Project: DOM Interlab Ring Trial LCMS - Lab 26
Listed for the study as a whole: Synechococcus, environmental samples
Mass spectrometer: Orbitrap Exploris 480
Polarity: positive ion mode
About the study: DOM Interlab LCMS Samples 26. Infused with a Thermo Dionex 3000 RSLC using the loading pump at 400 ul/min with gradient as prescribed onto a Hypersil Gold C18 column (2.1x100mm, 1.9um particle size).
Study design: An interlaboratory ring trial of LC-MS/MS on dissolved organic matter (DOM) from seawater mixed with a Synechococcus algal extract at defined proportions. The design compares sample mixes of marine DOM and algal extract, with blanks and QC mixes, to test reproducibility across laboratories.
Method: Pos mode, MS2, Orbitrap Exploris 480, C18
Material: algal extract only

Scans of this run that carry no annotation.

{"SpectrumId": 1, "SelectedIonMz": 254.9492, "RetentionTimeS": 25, "mass": [121.9662, 123.0803, 123.9646, 128.8641, 131.9619, 146.9061, 187.9019, 195.1023, 195.1379, 202.0777, 203.0833, 213.9231, 231.8916, 231.9330], "y": [6, 3, 4, 2, 3, 2, 6, 3, 4, 100, 22, 11, 5, 5]}

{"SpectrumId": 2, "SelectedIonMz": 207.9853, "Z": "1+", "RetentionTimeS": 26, "mass": [84.9596, 166.9585, 174.9849, 184.9693, 202.0777, 202.9799, 203.0850, 207.9853], "y": [1, 1, 8, 100, 20, 2, 5, 12]}

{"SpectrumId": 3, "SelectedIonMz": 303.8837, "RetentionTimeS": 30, "mass": [54.0141, 90.9766, 99.9870, 150.0834, 202.0777, 203.0853, 208.8831, 226.8936, 280.8676], "y": [3, 16, 2, 3, 100, 26, 14, 25, 18]}

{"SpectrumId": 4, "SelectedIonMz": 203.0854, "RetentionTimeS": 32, "mass": [71.9770, 97.1011, 183.0500, 203.0820], "y": [2, 2, 2, 100]}

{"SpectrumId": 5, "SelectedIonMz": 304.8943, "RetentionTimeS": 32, "mass": [63.0365, 90.9766, 107.9889, 202.0777, 203.0858, 208.8834, 228.7777, 253.8816, 281.8687], "y": [3, 16, 3, 100, 21, 4, 3, 4, 4]}

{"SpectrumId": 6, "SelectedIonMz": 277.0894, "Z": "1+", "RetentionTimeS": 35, "mass": [114.8390, 149.0235, 160.9922, 177.0341, 202.0777, 203.0851, 205.8615, 219.0569, 231.0445, 251.7976, 261.0551, 267.7937], "y": [3, 3, 3, 4, 100, 22, 3, 3, 3, 2, 8, 3]}

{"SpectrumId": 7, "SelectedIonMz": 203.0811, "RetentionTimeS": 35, "mass": [67.0952, 68.8971, 97.1009, 116.0703, 125.0960, 157.1017, 179.9530, 203.0839], "y": [4, 4, 7, 4, 5, 4, 4, 100]}

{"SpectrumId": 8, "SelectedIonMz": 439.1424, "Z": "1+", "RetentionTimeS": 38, "mass": [60.9946, 87.1070, 149.1433, 176.0011, 202.0777, 203.0838, 277.0901, 375.9151, 439.1421], "y": [3, 3, 3, 3, 100, 23, 12, 4, 99]}

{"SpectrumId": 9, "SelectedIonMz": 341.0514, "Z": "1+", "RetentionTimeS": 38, "mass": [78.0225, 92.0000, 115.0366, 115.8650, 149.0210, 150.9514, 178.9461, 180.8062, 196.9563, 202.0777, 203.0851, 212.9829, 230.9933, 249.0042, 268.8867, 281.0185, 282.0908, 341.0516], "y": [3, 3, 100, 3, 11, 4, 3, 3, 4, 83, 16, 4, 31, 25, 4, 3, 3, 76]}

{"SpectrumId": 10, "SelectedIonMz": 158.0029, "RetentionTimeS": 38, "mass": [78.9970, 79.0213, 80.0246, 84.9596, 97.0076, 106.9919, 116.0052, 125.0025, 139.0180, 146.0068, 147.0235, 148.0187, 152.9975, 158.0029], "y": [3, 5, 3, 3, 12, 29, 7, 100, 2, 1, 1, 3, 2, 10]}

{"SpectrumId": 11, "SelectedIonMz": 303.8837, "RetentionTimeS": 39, "mass": [70.0782, 71.0434, 182.1180, 186.9162, 190.8721, 202.0777, 203.0855, 208.8830, 226.8935, 280.8676], "y": [4, 3, 4, 3, 4, 100, 22, 27, 50, 44]}

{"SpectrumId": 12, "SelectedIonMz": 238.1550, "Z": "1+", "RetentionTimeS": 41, "mass": [68.9395, 79.1108, 117.9414, 140.0705, 170.9337, 202.0777, 203.0843, 214.9228, 238.1552], "y": [4, 3, 3, 4, 4, 100, 21, 5, 82]}
